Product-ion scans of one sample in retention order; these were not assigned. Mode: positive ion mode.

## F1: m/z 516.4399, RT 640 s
{514.5383, 6}
{431.3558, 5}
{205.1217, 9}
{192.1404, 4}
{191.1388, 30}
{175.1453, 28}
{167.0724, 6}
{166.0964, 7}
{165.0911, 100}
{114.0868, 6}

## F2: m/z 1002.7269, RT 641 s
{1002.7242, 17}
{309.2757, 8}
{308.2670, 21}
{307.2632, 100}
{263.2371, 10}
{245.2264, 7}
{239.1499, 3}
{177.1117, 5}
{133.0861, 10}
{89.0612, 4}

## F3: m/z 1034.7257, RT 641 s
{1034.7262, 12}
{309.2755, 9}
{308.2673, 23}
{307.2637, 100}
{283.2631, 5}
{263.2368, 9}
{245.2270, 5}
{177.1131, 4}
{133.0859, 10}
{89.0608, 3}

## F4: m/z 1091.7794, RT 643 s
{1091.7823, 17}
{1090.2731, 9}
{1089.7689, 9}
{309.2775, 10}
{308.2669, 21}
{307.2636, 100}
{263.2367, 8}
{245.2261, 5}
{177.1129, 5}
{133.0868, 12}

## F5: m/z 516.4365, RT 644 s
{514.5352, 6}
{383.3136, 6}
{355.2878, 7}
{205.1241, 6}
{191.1397, 22}
{175.1441, 37}
{166.0944, 15}
{165.0903, 100}
{151.0777, 6}
{114.0907, 12}

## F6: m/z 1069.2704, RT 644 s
{1069.2662, 26}
{1067.7603, 10}
{309.2778, 11}
{308.2662, 25}
{307.2629, 100}
{263.2371, 10}
{245.2277, 6}
{239.1487, 4}
{177.1122, 7}
{133.0868, 12}

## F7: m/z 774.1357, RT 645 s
{619.5125, 3}
{429.3737, 4}
{308.2673, 13}
{307.2618, 32}
{205.1244, 4}
{192.1404, 11}
{191.1390, 98}
{166.0955, 14}
{165.0909, 100}
{133.0874, 4}

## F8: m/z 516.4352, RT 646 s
{514.5290, 9}
{355.2891, 6}
{307.2651, 4}
{205.1210, 4}
{191.1392, 34}
{175.1441, 22}
{166.0941, 10}
{165.0914, 100}
{137.0970, 4}
{114.0927, 4}

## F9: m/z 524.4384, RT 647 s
{522.5981, 6}
{205.1221, 4}
{192.1425, 9}
{191.1395, 94}
{166.0947, 11}
{165.0914, 100}
{149.0982, 1}
{148.0969, 3}
{137.0965, 2}
{88.0766, 3}

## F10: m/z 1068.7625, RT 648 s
{1068.7640, 25}
{309.2780, 13}
{308.2666, 23}
{307.2636, 100}
{263.2371, 8}
{245.2266, 6}
{239.1494, 4}
{177.1141, 4}
{165.0909, 4}
{133.0866, 11}

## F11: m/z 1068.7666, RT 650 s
{1068.7642, 24}
{1064.7240, 4}
{309.2771, 12}
{308.2669, 23}
{307.2633, 100}
{263.2375, 9}
{245.2268, 4}
{177.1117, 5}
{133.0864, 11}
{89.0608, 4}

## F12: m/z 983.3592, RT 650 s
{981.7103, 10}
{981.2156, 16}
{980.7099, 20}
{980.2067, 22}
{979.6998, 13}
{309.2754, 7}
{308.2668, 23}
{307.2633, 100}
{263.2368, 9}
{133.0864, 14}

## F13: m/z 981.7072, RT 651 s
{981.7161, 10}
{979.7076, 20}
{309.2784, 10}
{308.2675, 21}
{307.2633, 100}
{263.2376, 11}
{245.2261, 7}
{239.1489, 7}
{177.1130, 6}
{133.0866, 13}

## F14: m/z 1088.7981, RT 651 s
{965.5465, 3}
{309.2771, 8}
{308.2664, 21}
{307.2632, 100}
{263.2370, 10}
{245.2280, 4}
{177.1126, 5}
{165.0919, 3}
{133.0859, 11}
{89.0605, 3}

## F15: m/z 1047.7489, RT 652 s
{1047.7554, 27}
{1046.2466, 13}
{1045.7449, 13}
{309.2777, 19}
{308.2668, 20}
{307.2633, 100}
{263.2368, 10}
{245.2275, 6}
{191.1400, 9}
{133.0872, 10}

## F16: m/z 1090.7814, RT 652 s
{1090.7782, 26}
{1089.2780, 3}
{309.2764, 10}
{308.2673, 23}
{307.2635, 100}
{263.2381, 11}
{245.2292, 5}
{239.1479, 4}
{177.1116, 6}
{133.0869, 10}

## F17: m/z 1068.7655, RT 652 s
{1068.7653, 28}
{309.2764, 13}
{308.2665, 21}
{307.2634, 100}
{263.2362, 9}
{245.2267, 6}
{177.1136, 6}
{165.0922, 4}
{133.0854, 10}
{89.0608, 4}

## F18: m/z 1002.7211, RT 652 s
{1002.7239, 18}
{309.2764, 9}
{308.2657, 22}
{307.2631, 100}
{263.2374, 9}
{245.2261, 6}
{195.1228, 4}
{177.1116, 5}
{133.0868, 11}
{89.0603, 3}

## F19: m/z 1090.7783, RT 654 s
{1090.7778, 29}
{965.5496, 3}
{309.2757, 9}
{308.2668, 23}
{307.2628, 100}
{263.2375, 10}
{245.2255, 5}
{195.1241, 3}
{177.1127, 6}
{133.0862, 10}

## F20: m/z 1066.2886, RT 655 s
{1064.7285, 6}
{1064.4012, 9}
{1064.0620, 7}
{309.2771, 11}
{308.2665, 24}
{307.2633, 100}
{263.2366, 7}
{245.2261, 6}
{177.1135, 5}
{133.0864, 12}

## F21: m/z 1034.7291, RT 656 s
{1034.7196, 15}
{309.2771, 14}
{308.2660, 20}
{307.2628, 100}
{283.2632, 5}
{263.2374, 10}
{245.2266, 4}
{177.1113, 5}
{133.0867, 10}
{89.0604, 5}

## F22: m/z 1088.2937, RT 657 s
{351.2915, 3}
{309.2786, 11}
{308.2672, 24}
{307.2633, 100}
{263.2372, 9}
{245.2264, 4}
{239.1505, 3}
{177.1122, 5}
{133.0864, 9}
{89.0607, 4}

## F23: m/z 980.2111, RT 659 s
{980.2080, 29}
{976.6818, 7}
{309.2772, 13}
{308.2660, 20}
{307.2634, 100}
{263.2369, 10}
{245.2267, 8}
{177.1136, 6}
{165.0926, 6}
{133.0859, 11}

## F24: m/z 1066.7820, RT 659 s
{1064.7317, 6}
{1064.3977, 11}
{1064.0660, 9}
{1063.7295, 6}
{309.2758, 14}
{308.2664, 24}
{307.2634, 100}
{263.2371, 10}
{245.2276, 5}
{133.0861, 10}

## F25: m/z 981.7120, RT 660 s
{981.7134, 14}
{980.2082, 40}
{979.7037, 30}
{309.2770, 10}
{308.2672, 20}
{307.2629, 100}
{263.2366, 11}
{239.1478, 7}
{165.0909, 6}
{133.0863, 9}

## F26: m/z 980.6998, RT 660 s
{980.7091, 31}
{309.2772, 12}
{308.2673, 23}
{307.2632, 100}
{263.2370, 12}
{245.2259, 7}
{239.1490, 6}
{191.1405, 5}
{165.0914, 6}
{133.0873, 10}

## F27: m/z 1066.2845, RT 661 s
{1064.7296, 7}
{1064.3972, 7}
{1064.0643, 11}
{1063.7349, 6}
{309.2773, 12}
{308.2663, 24}
{307.2633, 100}
{263.2363, 9}
{245.2254, 6}
{133.0858, 10}

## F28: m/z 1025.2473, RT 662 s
{1025.2401, 28}
{1023.7328, 11}
{335.2933, 5}
{309.2761, 10}
{308.2671, 20}
{307.2631, 100}
{263.2383, 10}
{245.2259, 7}
{165.0899, 5}
{133.0868, 10}

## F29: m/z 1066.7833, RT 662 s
{1064.7279, 7}
{1064.3970, 8}
{1064.0582, 12}
{1063.7292, 5}
{309.2767, 13}
{308.2669, 25}
{307.2630, 100}
{263.2369, 11}
{177.1127, 5}
{133.0859, 11}

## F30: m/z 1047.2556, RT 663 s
{1047.2534, 53}
{1045.7434, 16}
{335.2959, 6}
{310.2814, 5}
{309.2783, 23}
{308.2671, 22}
{307.2633, 100}
{263.2367, 12}
{191.1395, 8}
{133.0865, 11}

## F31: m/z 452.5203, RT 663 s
{452.5195, 100}
{450.5036, 4}
{188.0388, 3}
{187.0355, 19}
{165.0965, 4}

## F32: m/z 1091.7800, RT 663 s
{1091.7821, 27}
{1090.2732, 21}
{1089.7726, 16}
{309.2768, 8}
{308.2666, 24}
{307.2636, 100}
{263.2378, 9}
{245.2241, 5}
{177.1130, 5}
{133.0866, 10}

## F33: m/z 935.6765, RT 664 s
{935.6791, 47}
{932.6569, 8}
{932.3185, 7}
{309.2759, 9}
{308.2660, 25}
{307.2630, 100}
{263.2360, 10}
{245.2278, 6}
{165.0904, 7}
{133.0864, 12}

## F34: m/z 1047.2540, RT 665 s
{1047.2539, 60}
{1045.7466, 16}
{310.2833, 5}
{309.2778, 27}
{308.2665, 24}
{307.2634, 100}
{263.2368, 11}
{245.2274, 7}
{191.1394, 7}
{133.0860, 8}

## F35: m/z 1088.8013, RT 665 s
{351.2884, 3}
{309.2765, 10}
{308.2668, 22}
{307.2630, 100}
{263.2364, 10}
{245.2266, 5}
{195.1225, 3}
{177.1138, 5}
{165.0920, 3}
{133.0867, 10}

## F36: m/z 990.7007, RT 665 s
{990.6907, 16}
{988.7032, 5}
{309.2778, 5}
{308.2668, 23}
{307.2634, 100}
{263.2370, 10}
{245.2265, 5}
{239.1469, 4}
{165.0919, 5}
{133.0855, 9}

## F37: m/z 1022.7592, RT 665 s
{1020.6984, 8}
{1020.3704, 9}
{1020.0325, 12}
{1019.7076, 6}
{309.2785, 15}
{308.2673, 28}
{307.2632, 100}
{263.2357, 10}
{245.2275, 6}
{133.0863, 10}

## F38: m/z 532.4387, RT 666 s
{205.1544, 14}
{191.1379, 22}
{191.1041, 5}
{177.0894, 4}
{167.0704, 4}
{166.0963, 10}
{165.0905, 100}
{148.0975, 10}
{114.0934, 4}

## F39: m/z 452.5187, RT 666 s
{452.5204, 100}
{256.3007, 3}
{187.0358, 21}
{165.0907, 8}

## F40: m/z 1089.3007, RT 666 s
{351.2897, 4}
{309.2774, 13}
{308.2665, 25}
{307.2629, 100}
{263.2369, 10}
{245.2273, 5}
{177.1118, 4}
{165.0921, 4}
{133.0872, 9}
{89.0606, 4}

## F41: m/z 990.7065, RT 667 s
{990.6929, 17}
{988.7123, 5}
{309.2786, 6}
{308.2668, 27}
{307.2632, 100}
{263.2358, 11}
{245.2264, 7}
{177.1126, 6}
{165.0910, 6}
{133.0864, 9}

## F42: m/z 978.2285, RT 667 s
{976.3475, 7}
{976.0102, 9}
{309.2768, 12}
{308.2676, 23}
{307.2634, 100}
{263.2369, 12}
{245.2269, 8}
{239.1499, 6}
{165.0912, 6}
{133.0858, 11}

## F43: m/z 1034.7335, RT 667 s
{1034.7256, 12}
{309.2777, 17}
{308.2662, 23}
{307.2635, 100}
{263.2372, 8}
{245.2262, 6}
{177.1127, 5}
{165.0914, 5}
{133.0857, 8}
{89.0614, 3}

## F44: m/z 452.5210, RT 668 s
{452.5204, 100}
{188.0474, 3}
{187.0378, 22}
{165.0906, 6}

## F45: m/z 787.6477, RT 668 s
{620.5104, 2}
{619.5040, 6}
{429.3740, 4}
{308.2668, 2}
{307.2635, 12}
{192.1412, 9}
{191.1389, 100}
{184.0726, 4}
{166.0945, 12}
{165.0912, 95}

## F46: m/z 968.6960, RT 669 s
{968.7081, 7}
{966.6859, 7}
{309.2754, 13}
{308.2673, 33}
{307.2634, 100}
{263.2373, 12}
{245.2271, 8}
{191.1393, 17}
{165.0913, 23}
{133.0866, 13}

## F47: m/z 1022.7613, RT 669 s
{1020.7038, 5}
{1020.3729, 10}
{1020.0342, 11}
{1019.7050, 8}
{309.2785, 13}
{308.2653, 21}
{307.2639, 100}
{263.2366, 10}
{245.2250, 6}
{133.0871, 7}

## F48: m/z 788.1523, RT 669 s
{620.5063, 2}
{619.5059, 4}
{429.3731, 2}
{307.2636, 3}
{205.1209, 2}
{192.1426, 9}
{191.1393, 100}
{166.0946, 11}
{165.0913, 94}
{88.0771, 1}

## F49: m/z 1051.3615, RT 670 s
{1048.2572, 9}
{1047.7556, 19}
{1047.2526, 17}
{619.5044, 18}
{429.3730, 9}
{307.2632, 34}
{192.1416, 10}
{191.1390, 92}
{166.0944, 10}
{165.0913, 100}

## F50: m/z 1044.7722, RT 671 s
{619.5038, 5}
{309.2781, 27}
{308.2663, 22}
{307.2635, 100}
{263.2372, 13}
{245.2262, 6}
{191.1387, 37}
{166.0929, 5}
{165.0909, 35}
{133.0866, 10}

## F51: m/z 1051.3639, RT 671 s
{1049.7200, 14}
{1048.7578, 12}
{1048.2576, 27}
{1047.7554, 57}
{1047.2532, 43}
{619.5063, 17}
{308.2665, 17}
{307.2635, 78}
{191.1389, 100}
{165.0910, 88}

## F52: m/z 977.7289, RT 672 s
{976.0108, 9}
{975.6763, 7}
{309.2757, 10}
{308.2686, 20}
{307.2632, 100}
{263.2368, 12}
{245.2272, 8}
{177.1141, 7}
{165.0916, 5}
{133.0870, 10}

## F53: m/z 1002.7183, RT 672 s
{1002.7242, 25}
{309.2765, 8}
{308.2675, 23}
{307.2631, 100}
{283.2632, 10}
{263.2362, 14}
{245.2282, 6}
{177.1119, 6}
{165.0909, 5}
{133.0862, 8}

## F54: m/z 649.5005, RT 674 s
{649.5018, 100}
{647.4814, 5}
{462.3623, 7}
{450.3314, 4}
{449.3249, 14}
{439.3776, 10}
{428.3486, 4}
{427.3497, 7}
{183.1750, 5}

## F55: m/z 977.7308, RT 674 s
{976.0075, 9}
{975.6722, 6}
{309.2766, 12}
{308.2673, 21}
{307.2630, 100}
{263.2365, 12}
{195.1228, 6}
{177.1136, 5}
{165.0920, 7}
{133.0866, 11}

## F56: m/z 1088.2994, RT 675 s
{1088.2988, 3}
{309.2741, 9}
{308.2671, 24}
{307.2633, 100}
{263.2375, 7}
{245.2266, 4}
{239.1463, 3}
{177.1126, 4}
{165.0914, 4}
{133.0858, 8}

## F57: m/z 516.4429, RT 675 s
{514.5330, 9}
{513.4206, 4}
{205.1249, 5}
{191.1404, 25}
{177.0895, 4}
{175.1454, 32}
{166.0947, 14}
{165.0916, 100}
{114.0892, 4}

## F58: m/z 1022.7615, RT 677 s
{1020.7103, 8}
{1020.3725, 10}
{1020.0405, 12}
{309.2774, 12}
{308.2669, 25}
{307.2634, 100}
{263.2363, 9}
{245.2255, 8}
{165.0905, 8}
{133.0867, 10}

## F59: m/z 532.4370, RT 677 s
{514.4223, 4}
{205.1559, 11}
{191.1396, 31}
{175.0783, 5}
{166.0942, 8}
{165.0901, 100}
{148.0974, 14}
{95.0887, 4}

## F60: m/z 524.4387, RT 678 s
{522.5986, 2}
{205.1208, 4}
{192.1418, 10}
{191.1393, 94}
{177.0902, 2}
{166.0946, 13}
{165.0913, 100}
{148.0974, 3}
{137.0962, 3}
{88.0773, 4}

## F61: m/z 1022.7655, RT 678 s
{1020.7106, 6}
{1020.3724, 13}
{1020.0356, 16}
{1019.7023, 10}
{309.2776, 15}
{308.2664, 22}
{307.2632, 100}
{263.2350, 9}
{165.0908, 7}
{133.0852, 11}

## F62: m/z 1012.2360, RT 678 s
{1012.2311, 36}
{309.2764, 8}
{308.2686, 22}
{307.2636, 100}
{284.2657, 5}
{283.2633, 22}
{263.2384, 10}
{245.2264, 5}
{165.0906, 7}
{133.0858, 10}

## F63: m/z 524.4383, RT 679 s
{522.5992, 2}
{205.1228, 4}
{192.1431, 11}
{191.1391, 92}
{177.0906, 1}
{166.0947, 11}
{165.0913, 100}
{148.0975, 4}
{137.0967, 3}
{88.0769, 3}

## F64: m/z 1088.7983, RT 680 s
{309.2775, 8}
{308.2672, 21}
{307.2631, 100}
{289.2552, 3}
{263.2365, 10}
{245.2241, 5}
{177.1121, 6}
{165.0871, 3}
{133.0868, 10}
{89.0611, 4}

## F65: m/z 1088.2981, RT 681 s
{1084.7607, 3}
{309.2770, 6}
{308.2658, 22}
{307.2631, 100}
{263.2377, 9}
{245.2271, 5}
{191.1385, 3}
{177.1114, 5}
{165.0902, 4}
{133.0856, 8}

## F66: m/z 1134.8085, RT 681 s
{1134.8011, 38}
{309.2752, 7}
{308.2668, 23}
{307.2629, 100}
{263.2334, 7}
{245.2268, 5}
{191.1394, 5}
{177.1136, 5}
{165.0904, 7}
{133.0863, 12}

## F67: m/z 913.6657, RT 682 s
{913.6627, 67}
{311.2966, 5}
{309.2756, 14}
{308.2666, 27}
{307.2635, 100}
{263.2363, 13}
{245.2268, 6}
{177.1103, 7}
{165.0893, 11}
{133.0864, 13}

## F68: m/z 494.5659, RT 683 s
{494.5656, 100}
{165.0915, 15}

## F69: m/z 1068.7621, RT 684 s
{1068.7646, 64}
{1067.2513, 7}
{1066.7473, 6}
{309.2776, 11}
{308.2661, 24}
{307.2628, 100}
{263.2370, 7}
{245.2278, 6}
{165.0918, 6}
{133.0872, 9}

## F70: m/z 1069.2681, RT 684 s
{1069.2667, 81}
{1067.7576, 34}
{1067.2563, 8}
{1066.7469, 8}
{921.5191, 7}
{309.2766, 15}
{308.2662, 28}
{307.2629, 100}
{263.2358, 12}
{133.0867, 9}

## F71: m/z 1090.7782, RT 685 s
{1090.7756, 52}
{1089.2628, 7}
{309.2773, 8}
{308.2669, 23}
{307.2629, 100}
{263.2374, 7}
{245.2243, 6}
{191.1395, 6}
{165.0912, 6}
{133.0869, 7}

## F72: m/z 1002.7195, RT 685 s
{1002.7256, 42}
{1001.2148, 5}
{1000.6840, 6}
{309.2768, 8}
{308.2672, 22}
{307.2637, 100}
{283.2618, 12}
{263.2361, 12}
{245.2245, 6}
{133.0869, 11}

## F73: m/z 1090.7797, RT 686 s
{1090.7769, 51}
{1089.2695, 6}
{1088.7732, 7}
{309.2744, 7}
{308.2659, 25}
{307.2632, 100}
{263.2379, 8}
{245.2263, 6}
{191.1386, 6}
{133.0866, 9}

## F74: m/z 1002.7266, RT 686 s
{1002.7204, 45}
{1001.1981, 7}
{309.2784, 10}
{308.2666, 27}
{307.2631, 100}
{283.2631, 13}
{263.2367, 13}
{245.2278, 7}
{165.0921, 6}
{133.0867, 12}

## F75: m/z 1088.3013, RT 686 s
{1084.7756, 4}
{309.2747, 9}
{308.2664, 23}
{307.2630, 100}
{263.2367, 11}
{245.2260, 6}
{191.1401, 4}
{177.1121, 4}
{165.0896, 7}
{133.0868, 8}

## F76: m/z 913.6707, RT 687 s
{913.6613, 64}
{309.2766, 6}
{308.2672, 25}
{307.2637, 100}
{283.1753, 5}
{263.2372, 10}
{245.2289, 7}
{191.1407, 6}
{165.0902, 9}
{133.0863, 12}

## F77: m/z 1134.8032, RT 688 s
{1134.8018, 49}
{1132.8173, 4}
{309.2726, 8}
{308.2658, 24}
{307.2631, 100}
{263.2373, 9}
{245.2287, 5}
{177.1130, 5}
{165.0931, 7}
{133.0863, 10}

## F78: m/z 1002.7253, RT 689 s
{1002.7237, 48}
{1001.2167, 6}
{789.4459, 8}
{309.2758, 10}
{308.2666, 24}
{307.2624, 100}
{283.2662, 16}
{263.2380, 10}
{245.2248, 8}
{133.0851, 9}

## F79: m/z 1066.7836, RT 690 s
{1064.7327, 10}
{1064.4026, 11}
{1064.0665, 10}
{1063.7302, 6}
{921.5287, 5}
{309.2785, 11}
{308.2672, 23}
{307.2635, 100}
{263.2358, 8}
{133.0872, 9}

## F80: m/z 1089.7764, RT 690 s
{1089.7717, 30}
{309.2753, 7}
{308.2676, 29}
{307.2632, 100}
{263.2390, 10}
{245.2278, 4}
{191.1401, 4}
{166.0931, 4}
{165.0922, 7}
{133.0862, 6}

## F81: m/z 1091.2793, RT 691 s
{1091.2798, 49}
{1089.7701, 45}
{1089.2675, 7}
{1088.7592, 6}
{309.2765, 7}
{308.2683, 22}
{307.2635, 100}
{263.2383, 10}
{165.0929, 7}
{133.0871, 9}

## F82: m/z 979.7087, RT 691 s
{979.7025, 41}
{976.3444, 10}
{976.0117, 7}
{309.2796, 12}
{308.2669, 22}
{307.2632, 100}
{263.2388, 11}
{245.2277, 8}
{165.0885, 8}
{133.0860, 9}

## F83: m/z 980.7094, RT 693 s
{980.7086, 74}
{979.2029, 7}
{309.2758, 12}
{308.2673, 25}
{307.2639, 100}
{263.2365, 14}
{245.2269, 11}
{191.1390, 7}
{165.0913, 10}
{133.0864, 7}

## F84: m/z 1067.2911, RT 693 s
{1064.7357, 8}
{1064.3914, 12}
{1064.0677, 13}
{309.2764, 13}
{308.2658, 23}
{307.2626, 100}
{263.2376, 12}
{245.2265, 8}
{165.0896, 8}
{133.0866, 10}

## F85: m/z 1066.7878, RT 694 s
{1064.7328, 9}
{1064.3948, 11}
{1064.0596, 12}
{1063.7268, 7}
{309.2769, 13}
{308.2652, 21}
{307.2631, 100}
{263.2375, 10}
{245.2265, 8}
{133.0852, 10}

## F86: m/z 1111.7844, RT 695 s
{1111.7821, 45}
{1108.7533, 9}
{1108.4242, 12}
{1108.0884, 8}
{309.2727, 6}
{308.2666, 22}
{307.2628, 100}
{263.2371, 8}
{245.2272, 6}
{133.0860, 8}

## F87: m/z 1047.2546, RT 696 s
{1047.2528, 86}
{1045.7416, 33}
{1045.2352, 11}
{1044.7371, 8}
{877.4958, 7}
{309.2778, 20}
{308.2659, 18}
{307.2637, 100}
{263.2370, 11}
{191.1399, 10}

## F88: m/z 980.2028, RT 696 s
{980.2072, 71}
{978.6857, 9}
{976.6846, 9}
{309.2793, 15}
{308.2676, 19}
{307.2634, 100}
{263.2374, 11}
{245.2289, 9}
{191.1424, 9}
{165.0921, 14}

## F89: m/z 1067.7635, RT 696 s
{1067.7601, 32}
{1064.7355, 9}
{1064.4010, 12}
{1064.0640, 10}
{309.2785, 19}
{308.2672, 23}
{307.2637, 100}
{263.2358, 8}
{245.2275, 8}
{133.0887, 8}

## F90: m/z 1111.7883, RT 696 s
{1111.7847, 50}
{1108.7589, 9}
{1108.4236, 16}
{1108.0840, 12}
{309.2732, 9}
{308.2671, 29}
{307.2628, 100}
{263.2361, 6}
{165.0920, 9}
{133.0849, 9}

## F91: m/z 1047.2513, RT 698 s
{1047.2539, 100}
{1045.7458, 50}
{1045.2393, 13}
{1044.7301, 8}
{877.5035, 9}
{309.2781, 19}
{308.2674, 23}
{307.2633, 88}
{263.2374, 11}
{191.1363, 8}

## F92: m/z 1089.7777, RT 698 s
{1089.7720, 46}
{309.2776, 11}
{308.2664, 26}
{307.2637, 100}
{263.2385, 14}
{245.2244, 6}
{191.1377, 6}
{177.1130, 8}
{165.0923, 9}
{133.0872, 11}

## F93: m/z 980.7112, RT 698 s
{980.7092, 73}
{979.1799, 8}
{978.7122, 8}
{309.2798, 10}
{308.2684, 27}
{307.2639, 100}
{263.2391, 13}
{245.2275, 10}
{133.0861, 9}
{89.0610, 6}

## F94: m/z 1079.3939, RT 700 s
{620.5097, 8}
{619.5022, 23}
{430.3776, 4}
{429.3727, 10}
{308.2654, 4}
{307.2637, 15}
{192.1428, 10}
{191.1390, 100}
{166.0935, 11}
{165.0914, 100}

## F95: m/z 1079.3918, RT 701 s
{620.5067, 7}
{619.5052, 19}
{430.3780, 3}
{429.3711, 9}
{308.2661, 3}
{307.2633, 16}
{192.1409, 9}
{191.1388, 100}
{166.0939, 10}
{165.0912, 93}

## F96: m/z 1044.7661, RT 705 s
{877.5034, 7}
{592.3845, 6}
{309.2758, 13}
{308.2653, 23}
{307.2634, 100}
{281.2453, 4}
{263.2369, 6}
{191.1384, 6}
{177.1138, 6}
{133.0865, 6}

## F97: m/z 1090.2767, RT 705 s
{1090.2692, 63}
{833.4683, 5}
{309.2757, 9}
{308.2669, 20}
{307.2644, 100}
{263.2371, 8}
{245.2245, 6}
{191.1387, 11}
{165.0936, 5}
{133.0869, 9}

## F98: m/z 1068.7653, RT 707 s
{1068.7611, 100}
{1067.2566, 15}
{1066.7618, 11}
{1064.7458, 6}
{309.2786, 13}
{308.2654, 22}
{307.2641, 95}
{263.2377, 9}
{245.2261, 6}
{133.0857, 9}

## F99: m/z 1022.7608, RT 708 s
{1020.3776, 8}
{1020.0375, 9}
{1019.7115, 8}
{833.4739, 8}
{309.2781, 32}
{308.2672, 22}
{307.2631, 100}
{263.2342, 10}
{245.2275, 7}
{133.0887, 7}

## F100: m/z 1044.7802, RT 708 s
{878.5068, 4}
{877.5023, 8}
{592.3800, 5}
{309.2759, 10}
{308.2672, 21}
{307.2640, 100}
{263.2348, 8}
{245.2267, 5}
{191.1395, 8}
{133.0860, 10}

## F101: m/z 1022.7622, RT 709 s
{1020.3724, 8}
{1020.0374, 12}
{1019.7100, 7}
{310.2806, 7}
{309.2798, 34}
{308.2661, 23}
{307.2639, 100}
{263.2361, 9}
{245.2261, 7}
{133.0866, 7}

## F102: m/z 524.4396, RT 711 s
{522.5942, 2}
{429.3762, 1}
{205.1233, 5}
{192.1417, 9}
{191.1392, 96}
{166.0946, 13}
{165.0910, 100}
{148.0972, 4}
{137.0958, 3}
{88.0764, 3}

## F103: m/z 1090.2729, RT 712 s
{1090.2726, 70}
{1088.7703, 8}
{309.2758, 7}
{308.2672, 21}
{307.2628, 100}
{263.2367, 11}
{191.1382, 18}
{177.1124, 6}
{165.0899, 15}
{133.0869, 9}

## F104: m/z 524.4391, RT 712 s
{522.5946, 2}
{205.1223, 3}
{192.1428, 10}
{191.1394, 100}
{177.0916, 1}
{166.0948, 12}
{165.0915, 97}
{148.0981, 4}
{137.0973, 3}
{88.0767, 6}

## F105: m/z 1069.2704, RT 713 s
{1069.2657, 71}
{1067.7572, 65}
{1067.2587, 13}
{1066.7722, 7}
{309.2791, 11}
{308.2676, 15}
{307.2647, 100}
{263.2360, 10}
{245.2276, 6}
{165.0908, 5}

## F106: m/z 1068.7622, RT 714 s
{1068.7629, 90}
{1067.2460, 13}
{1066.7665, 7}
{309.2756, 12}
{308.2676, 22}
{307.2640, 100}
{263.2376, 12}
{191.1363, 5}
{165.0909, 7}
{133.0848, 6}

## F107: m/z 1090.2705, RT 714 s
{1090.2720, 72}
{1088.7572, 6}
{309.2789, 9}
{308.2669, 19}
{307.2636, 100}
{263.2375, 9}
{191.1396, 17}
{166.0918, 5}
{165.0918, 17}
{133.0858, 7}

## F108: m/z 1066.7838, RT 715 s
{1064.7314, 10}
{1064.3955, 8}
{1064.0687, 12}
{1063.7264, 9}
{309.2784, 14}
{308.2667, 23}
{307.2641, 100}
{263.2344, 8}
{245.2246, 8}
{133.0861, 7}

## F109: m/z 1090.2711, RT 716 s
{1090.2737, 69}
{1088.7482, 8}
{1087.7821, 5}
{309.2766, 12}
{308.2664, 22}
{307.2628, 100}
{263.2377, 9}
{191.1385, 16}
{165.0917, 16}
{133.0852, 11}

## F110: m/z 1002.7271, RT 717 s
{1002.7241, 100}
{1001.2112, 15}
{1000.7064, 11}
{789.4424, 9}
{309.2790, 16}
{308.2646, 25}
{307.2626, 92}
{263.2360, 13}
{245.2285, 11}
{133.0851, 8}

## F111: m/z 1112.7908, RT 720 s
{1112.7885, 81}
{1111.2847, 6}
{1110.7858, 8}
{308.2668, 24}
{307.2629, 100}
{263.2369, 11}
{245.2261, 6}
{165.0922, 7}
{133.0868, 15}
{89.0611, 6}

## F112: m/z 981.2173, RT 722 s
{981.2169, 100}
{979.7036, 63}
{979.1957, 14}
{978.6844, 12}
{308.2672, 36}
{307.2644, 78}
{283.2639, 24}
{263.2365, 19}
{191.1385, 12}
{165.0907, 23}

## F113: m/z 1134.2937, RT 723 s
{1134.2938, 61}
{309.2728, 4}
{308.2674, 25}
{307.2638, 100}
{263.2382, 9}
{245.2280, 5}
{191.1409, 4}
{177.1125, 5}
{165.0912, 6}
{133.0863, 6}

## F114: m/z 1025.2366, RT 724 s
{1025.2416, 100}
{1023.7304, 29}
{1023.2238, 9}
{1022.7314, 7}
{833.4696, 6}
{309.2776, 22}
{308.2667, 12}
{307.2629, 54}
{263.2372, 9}
{245.2270, 7}

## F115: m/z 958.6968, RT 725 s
{958.6961, 100}
{957.1854, 9}
{309.2773, 11}
{308.2671, 24}
{307.2631, 86}
{263.2362, 20}
{245.2259, 8}
{191.1397, 25}
{165.0909, 29}
{133.0852, 9}

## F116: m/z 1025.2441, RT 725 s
{1025.2427, 100}
{1023.7301, 27}
{1023.2303, 12}
{1022.7203, 7}
{833.4693, 7}
{310.2861, 8}
{309.2779, 23}
{308.2654, 14}
{307.2632, 62}
{263.2377, 8}

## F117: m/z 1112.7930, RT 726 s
{1112.7908, 93}
{1111.2820, 9}
{1108.7550, 6}
{308.2664, 20}
{307.2636, 100}
{263.2358, 7}
{245.2257, 7}
{195.1211, 6}
{165.0914, 10}
{133.0874, 8}

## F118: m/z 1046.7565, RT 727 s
{1046.7522, 100}
{1045.2375, 17}
{1044.7180, 11}
{309.2791, 13}
{308.2682, 28}
{307.2632, 97}
{263.2382, 8}
{245.2209, 5}
{191.1374, 9}
{133.0871, 6}

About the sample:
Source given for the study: food metagenome
Mass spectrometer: maXis
Extract: ethanol-water (9:1)
Material: Juice_with_coconut
Food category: food_source_plant
Method: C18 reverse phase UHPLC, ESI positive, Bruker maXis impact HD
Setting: liquid
Title: GFOP - Food - Beverage - Data set 1
Accession: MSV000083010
